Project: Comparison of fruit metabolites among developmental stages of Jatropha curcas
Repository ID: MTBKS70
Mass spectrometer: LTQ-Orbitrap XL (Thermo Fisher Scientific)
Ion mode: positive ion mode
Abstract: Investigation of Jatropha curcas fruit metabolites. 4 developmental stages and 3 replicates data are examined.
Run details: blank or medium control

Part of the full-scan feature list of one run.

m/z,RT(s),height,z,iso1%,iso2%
185.099,896,1.7e4,-,-,-
376.050,898,1.9e4,-,-,-
197.154,898,1.7e4,-,-,-
376.026,898,1.7e4,-,-,-
131.070,898,1.5e4,-,-,-
307.989,900,2.3e4,-,-,-
577.298,900,2.1e4,-,-,-
376.029,900,1.7e4,-,-,-
211.169,900,1.4e4,-,-,-
577.430,902,1.6e4,-,-,-
120.057,903,1.6e4,-,-,-
153.016,903,1.5e4,-,-,-
171.034,905,8.0e4,-,-,-
547.935,905,2.7e4,3,59,-
1133.742,905,2.1e4,-,-,-
1080.886,905,2.1e4,-,-,-
224.185,905,1.9e4,-,-,-
311.001,905,1.8e4,-,-,-
112.018,905,1.5e4,-,-,-
145.068,907,8.1e4,-,-,-
110.020,907,4.9e4,-,-,-
423.202,907,2.7e4,-,-,-
141.091,907,2.5e4,-,-,-
579.269,907,2.5e4,3,89,-
112.087,907,2.4e4,-,-,-
810.391,907,2.2e4,-,-,-
1080.553,907,2.2e4,-,-,-
196.091,907,1.7e4,-,-,-
535.604,907,1.7e4,-,-,-
103.131,907,1.5e4,-,-,-
1141.658,907,1.4e4,-,-,-
412.202,909,4.6e4,-,-,-
235.188,909,2.6e4,-,-,-
188.731,909,2.2e4,-,-,-
577.253,909,2.1e4,-,-,-
143.034,909,1.9e4,-,-,-
163.018,909,1.8e4,-,-,-
577.267,909,1.7e4,-,-,-
580.594,909,1.5e4,-,-,-
281.081,909,1.5e4,-,-,-
577.385,911,1.7e4,-,-,-
549.265,911,1.6e4,-,-,-
577.373,913,1.6e4,-,-,-
570.826,915,2.5e4,-,-,-
169.122,915,2.4e4,-,-,-
185.117,915,2.0e4,-,-,-
559.253,915,1.9e4,-,-,-
117.091,915,1.8e4,-,-,-
577.481,917,1.5e4,-,-,-
240.048,918,1.7e4,-,-,-
755.063,918,1.5e4,-,-,-
198.106,918,1.5e4,-,-,-
235.175,920,8.0e4,-,-,-
158.000,920,4.5e4,-,-,-
577.314,920,1.8e4,-,-,-
284.295,920,1.7e4,-,-,-
577.322,922,2.2e4,-,-,-
810.453,922,1.5e4,-,-,-
826.911,924,2.9e4,-,-,-
102.094,926,3.6e4,-,-,-
1080.886,926,2.6e4,-,-,-
612.289,926,2.6e4,-,-,-
219.064,926,2.5e4,-,-,-
141.091,926,2.3e4,-,-,-
577.504,926,2.2e4,-,-,-
226.159,926,1.6e4,-,-,-
188.724,928,2.5e4,-,-,-
225.996,928,1.7e4,-,-,-
423.453,928,1.7e4,-,-,-
635.296,928,1.6e4,-,-,-
230.175,928,1.6e4,-,-,-
225.185,928,1.4e4,-,-,-
151.018,930,2.1e4,-,-,-
376.049,930,2.0e4,-,-,-
416.702,932,3.0e4,-,-,-
580.928,932,2.4e4,-,-,-
309.004,932,2.2e4,-,-,-
470.357,932,1.9e4,-,-,-
139.055,932,1.5e4,-,-,-
1126.688,932,1.4e4,-,-,-
235.189,933,3.4e4,-,-,-
185.117,933,2.4e4,-,-,-
554.263,933,1.9e4,3,84,-
238.201,933,1.8e4,-,-,-
188.729,935,2.3e4,-,-,-
199.209,935,2.2e4,-,-,-
221.024,935,1.7e4,-,-,-
159.113,935,1.6e4,-,-,-
827.412,935,1.5e4,-,-,-
555.266,937,3.5e4,3,91,-
307.991,937,3.0e4,-,-,-
186.076,937,2.1e4,-,-,-
183.138,937,1.8e4,-,-,-
507.253,937,1.7e4,-,-,-
564.602,939,4.1e4,-,-,-
548.269,939,2.8e4,-,-,-
577.533,939,1.9e4,-,-,-
100.076,939,1.7e4,-,-,-
178.037,941,4.5e4,-,-,-
251.175,941,1.9e4,-,-,-
224.186,941,1.5e4,-,-,-
577.544,943,2.2e4,-,-,-
577.516,943,2.0e4,-,-,-
577.682,943,1.9e4,-,-,-
564.936,943,1.9e4,-,-,-
199.169,943,1.7e4,-,-,-
577.645,943,1.6e4,-,-,-
118.068,943,1.5e4,-,-,-
1080.552,945,2.5e4,-,-,-
184.112,945,1.9e4,-,-,-
171.101,945,1.4e4,-,-,-
534.936,947,5.7e4,-,-,-
556.607,947,3.4e4,-,-,-
554.937,947,2.4e4,-,-,-
579.609,947,1.7e4,-,-,-
239.237,947,1.7e4,-,-,-
415.699,948,4.8e4,-,-,-
1080.887,948,2.0e4,-,-,-
578.311,948,1.4e4,-,-,-
564.334,950,1.4e4,-,-,-
180.159,952,1.8e4,-,-,-
199.212,952,1.7e4,-,-,-
577.440,952,1.5e4,-,-,-
547.935,954,2.3e4,-,-,-
188.726,954,2.3e4,-,-,-
145.086,954,1.7e4,-,-,-
153.015,954,1.5e4,-,-,-
222.149,954,1.5e4,-,-,-
610.211,956,4.5e4,-,-,-
230.097,956,2.4e4,-,-,-
832.908,956,2.0e4,-,-,-
312.175,956,1.8e4,-,-,-
753.066,956,1.6e4,-,-,-
416.702,958,2.8e4,-,-,-
413.266,958,2.1e4,-,-,-
103.088,958,1.7e4,-,-,-
251.053,958,1.6e4,-,-,-
225.996,958,1.6e4,-,-,-
640.286,958,1.6e4,-,-,-
185.117,960,1.8e4,-,-,-
564.936,960,1.8e4,-,-,-
158.000,961,4.1e4,-,-,-
376.048,961,2.3e4,-,-,-
376.026,961,2.0e4,-,-,-
810.446,961,2.0e4,-,-,-
110.009,961,1.5e4,-,-,-
609.299,961,1.5e4,-,-,-
614.205,961,1.4e4,-,-,-
235.169,963,3.6e4,-,-,-
577.318,963,2.1e4,-,-,-
577.357,963,1.6e4,-,-,-
577.304,967,2.4e4,-,-,-
309.987,967,2.4e4,-,-,-
535.604,967,2.1e4,-,-,-
580.594,967,1.5e4,-,-,-
412.452,969,3.1e4,-,-,-
577.396,969,1.5e4,-,-,-
472.436,969,1.4e4,-,-,-
270.191,971,7.7e4,-,-,-
188.130,971,2.1e4,-,-,-
157.996,971,1.9e4,-,-,-
546.947,971,1.8e4,-,-,-
102.095,971,1.6e4,-,-,-
277.105,973,4.5e4,-,-,-
1080.886,973,2.1e4,-,-,-
580.929,973,2.0e4,-,-,-
285.279,973,1.7e4,-,-,-
564.335,973,1.5e4,-,-,-
548.270,973,1.4e4,-,-,-
577.238,973,1.4e4,-,-,-
266.123,975,3.2e4,-,-,-
411.454,975,2.2e4,-,-,-
577.325,975,1.9e4,-,-,-
185.117,975,1.7e4,-,-,-
128.107,975,1.7e4,-,-,-
201.149,975,1.6e4,-,-,-
131.011,975,1.5e4,-,-,-
202.029,975,1.4e4,-,-,-
577.178,978,2.1e4,-,-,-
183.102,978,1.7e4,-,-,-
577.292,978,1.6e4,-,-,-
813.422,978,1.4e4,-,-,-
235.175,980,6.3e4,-,-,-
368.237,980,2.7e4,-,-,-
577.497,980,1.8e4,-,-,-
577.275,980,1.8e4,-,-,-
577.481,980,1.8e4,-,-,-
810.383,980,1.5e4,2,80,-
423.453,982,2.7e4,-,-,-
570.325,984,4.8e4,-,-,-
558.920,984,2.2e4,-,-,-
378.024,984,1.8e4,-,-,-
230.175,984,1.8e4,-,-,-
209.965,984,1.8e4,-,-,-
298.186,984,1.5e4,-,-,-
577.369,986,1.7e4,-,-,-
309.004,986,1.7e4,-,-,-
423.202,988,3.3e4,-,-,-
235.193,988,2.4e4,-,-,-
577.335,988,2.1e4,-,-,-
